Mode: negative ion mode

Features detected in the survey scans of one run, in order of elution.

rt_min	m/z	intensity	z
5.94	755.083	7.2e4	-
5.94	405.125	6.4e4	-
5.94	269.051	3.7e4	-
5.94	555.074	3.1e4	-
5.94	345.104	2.5e4	-
5.94	559.045	2.3e4	-
5.94	710.953	2.3e4	-
5.94	359.120	1.9e4	-
5.94	619.172	1.5e4	-
5.96	223.046	9.0e4	-
5.96	693.083	5.2e4	-
5.96	473.152	2.6e4	-
5.96	403.109	1.9e4	-
5.96	739.110	1.8e4	-
5.96	695.080	1.6e4	-
5.99	593.030	8.1e4	1
5.99	577.056	2.2e4	-
5.99	412.966	2.1e4	-
5.99	541.058	2.0e4	-
5.99	399.026	1.8e4	-
6.01	533.026	1.9e4	-
6.01	528.166	1.7e4	-
6.01	260.980	1.6e4	-
6.03	643.174	7.2e4	1
6.03	531.029	5.1e4	-
6.03	741.151	3.9e4	1
6.03	315.093	2.9e4	-
6.03	510.943	2.3e4	-
6.03	350.966	1.7e4	-
6.08	371.120	1.3e5	1
6.08	191.056	6.4e4	-
6.08	533.173	1.7e4	-
6.08	576.135	1.6e4	-
6.11	259.023	1.8e4	-
6.14	373.077	5.5e4	-
6.14	611.146	4.8e4	1
6.14	597.132	3.6e4	-
6.14	435.078	2.7e4	-
6.14	375.075	1.6e4	-
6.17	413.058	9.9e4	-
6.17	351.058	8.2e4	-
6.17	571.103	7.8e4	-
6.17	315.081	4.7e4	-
6.17	255.014	4.3e4	-
6.17	509.103	4.2e4	-
6.17	193.013	2.9e4	-
6.17	209.067	2.9e4	-
6.17	337.101	2.7e4	-
6.17	353.055	2.7e4	-
6.17	535.131	2.6e4	-
6.17	352.991	2.5e4	-
6.17	669.081	2.1e4	-
6.17	511.036	2.0e4	-
6.17	729.148	2.0e4	-
6.17	157.037	1.8e4	-
6.17	367.111	1.8e4	-
6.17	755.177	1.6e4	-
6.20	378.077	7.9e4	-
6.20	220.032	7.5e4	-
6.20	242.052	3.9e4	-
6.20	404.105	3.8e4	-
6.23	286.042	1.7e4	-
6.26	337.078	2.3e4	-
6.29	647.170	5.2e4	1
6.29	378.098	2.3e4	-
6.29	683.168	2.1e4	-
6.35	577.105	1.7e4	-
6.38	643.174	6.0e5	1
6.38	321.083	4.3e5	1
6.38	501.147	1.4e5	1
6.38	741.152	1.2e5	1
6.38	419.060	1.2e5	1
6.38	663.201	1.0e5	1
6.38	681.130	8.7e4	1
6.38	665.157	7.0e4	1
6.38	545.137	6.3e4	1
6.38	965.267	5.9e4	-
6.38	357.060	4.5e4	1
6.38	694.162	4.3e4	-
6.38	303.073	3.9e4	-
6.38	372.071	3.7e4	-
6.38	1003.223	3.2e4	-
6.38	779.109	3.1e4	-
6.38	479.128	3.0e4	-
6.38	384.079	2.6e4	1
6.38	367.089	2.5e4	-
6.38	499.132	2.4e4	-
6.38	585.109	2.3e4	-
6.38	761.179	2.3e4	-
6.38	321.588	2.3e4	-
6.38	985.294	2.3e4	-
6.38	763.135	2.3e4	-
6.38	160.542	2.2e4	-
6.38	405.045	2.1e4	-
6.38	517.038	2.1e4	-
6.38	801.220	1.9e4	-
6.38	670.194	1.9e4	1
6.38	217.036	1.8e4	-
6.38	471.136	1.8e4	-
6.38	541.053	1.7e4	-
